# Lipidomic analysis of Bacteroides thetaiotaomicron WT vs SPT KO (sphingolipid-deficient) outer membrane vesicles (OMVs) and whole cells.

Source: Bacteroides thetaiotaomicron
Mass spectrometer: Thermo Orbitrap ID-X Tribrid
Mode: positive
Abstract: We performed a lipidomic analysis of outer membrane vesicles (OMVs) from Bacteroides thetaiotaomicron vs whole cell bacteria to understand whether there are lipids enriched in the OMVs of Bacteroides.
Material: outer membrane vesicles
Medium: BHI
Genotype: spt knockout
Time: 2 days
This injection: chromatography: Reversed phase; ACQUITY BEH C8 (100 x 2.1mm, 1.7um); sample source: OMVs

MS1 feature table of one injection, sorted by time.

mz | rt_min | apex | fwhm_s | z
376.902 | 14.28 | 2.3e5 | 7 | -
390.917 | 14.28 | 1.5e5 | 7 | -
748.765 | 14.28 | 1.3e5 | 6 | -
516.822 | 14.28 | 1.2e5 | 8 | -
567.814 | 14.28 | 6.1e4 | 6 | -
400.938 | 14.28 | 5.4e4 | 6 | -
682.751 | 14.28 | 5.3e4 | 9 | -
348.869 | 14.28 | 5.0e4 | 8 | -
619.794 | 14.28 | 5.0e4 | 5 | -
618.807 | 14.28 | 2.9e5 | 6 | 1
386.923 | 14.28 | 2.7e5 | 8 | -
274.975 | 14.28 | 1.2e5 | 11 | -
632.823 | 14.29 | 1.7e5 | 8 | 1
578.792 | 14.29 | 1.5e5 | 8 | -
570.852 | 14.29 | 1.0e5 | 9 | -
722.766 | 14.29 | 9.5e4 | 7 | -
660.795 | 14.29 | 9.4e4 | 9 | -
646.838 | 14.29 | 7.0e4 | 8 | -
336.886 | 14.29 | 6.2e4 | 12 | -
852.724 | 14.29 | 5.7e4 | 6 | -
243.952 | 14.29 | 5.6e4 | 9 | -
790.754 | 14.29 | 5.3e4 | 8 | -
530.896 | 14.29 | 4.9e4 | 8 | -
697.772 | 14.29 | 4.8e4 | 6 | -
516.880 | 14.30 | 1.8e5 | 9 | -
878.723 | 14.30 | 6.9e4 | 5 | -
273.955 | 14.30 | 6.2e4 | 8 | -
552.793 | 14.30 | 5.9e4 | 10 | -
762.781 | 14.30 | 7.5e4 | 7 | -
533.821 | 14.30 | 4.9e4 | 5 | -
318.876 | 14.31 | 3.2e5 | 13 | 1
606.823 | 14.31 | 1.7e5 | 8 | -
530.837 | 14.31 | 1.4e5 | 11 | -
736.781 | 14.31 | 5.8e4 | 8 | -
292.877 | 14.31 | 5.2e4 | 12 | -
350.902 | 14.32 | 6.7e4 | 15 | -
476.866 | 14.32 | 2.5e5 | 11 | 1
566.809 | 14.33 | 1.1e5 | 9 | -
544.853 | 14.33 | 8.4e4 | 13 | -
386.864 | 14.34 | 1.4e5 | 15 | -
696.767 | 14.34 | 7.2e4 | 7 | -
287.970 | 14.34 | 5.6e4 | 9 | -
422.835 | 14.34 | 1.2e5 | 11 | -
674.811 | 14.34 | 4.7e4 | 10 | -
620.839 | 14.35 | 7.9e4 | 7 | -
306.893 | 14.36 | 4.8e4 | 11 | -
346.908 | 14.36 | 2.2e5 | 14 | -
634.796 | 14.36 | 6.4e4 | 8 | -
580.824 | 14.36 | 6.1e4 | 8 | -
436.851 | 14.37 | 1.9e5 | 11 | -
400.879 | 14.38 | 1.9e5 | 19 | -
414.895 | 14.38 | 1.1e5 | 17 | -
450.866 | 14.38 | 1.0e5 | 11 | -
490.881 | 14.38 | 9.0e4 | 12 | -
360.923 | 14.38 | 4.7e4 | 15 | -
504.838 | 14.38 | 7.2e4 | 10 | -
540.809 | 14.38 | 5.2e4 | 10 | -
648.813 | 14.38 | 4.8e4 | 11 | -
410.851 | 14.39 | 5.5e4 | 9 | -
518.854 | 14.40 | 4.9e4 | 11 | -
482.883 | 14.40 | 5.0e4 | 18 | -
270.921 | 14.41 | 5.2e4 | 18 | -
478.839 | 14.41 | 4.9e4 | 10 | -
442.868 | 14.41 | 4.7e4 | 10 | -
468.867 | 14.41 | 7.1e4 | 17 | -
224.128 | 14.42 | 1.2e5 | 12 | -
246.206 | 14.43 | 7.5e4 | 32 | -
338.909 | 14.46 | 6.7e4 | 19 | -
278.233 | 14.55 | 7.0e4 | 29 | -
260.222 | 14.58 | 4.8e4 | 29 | 1
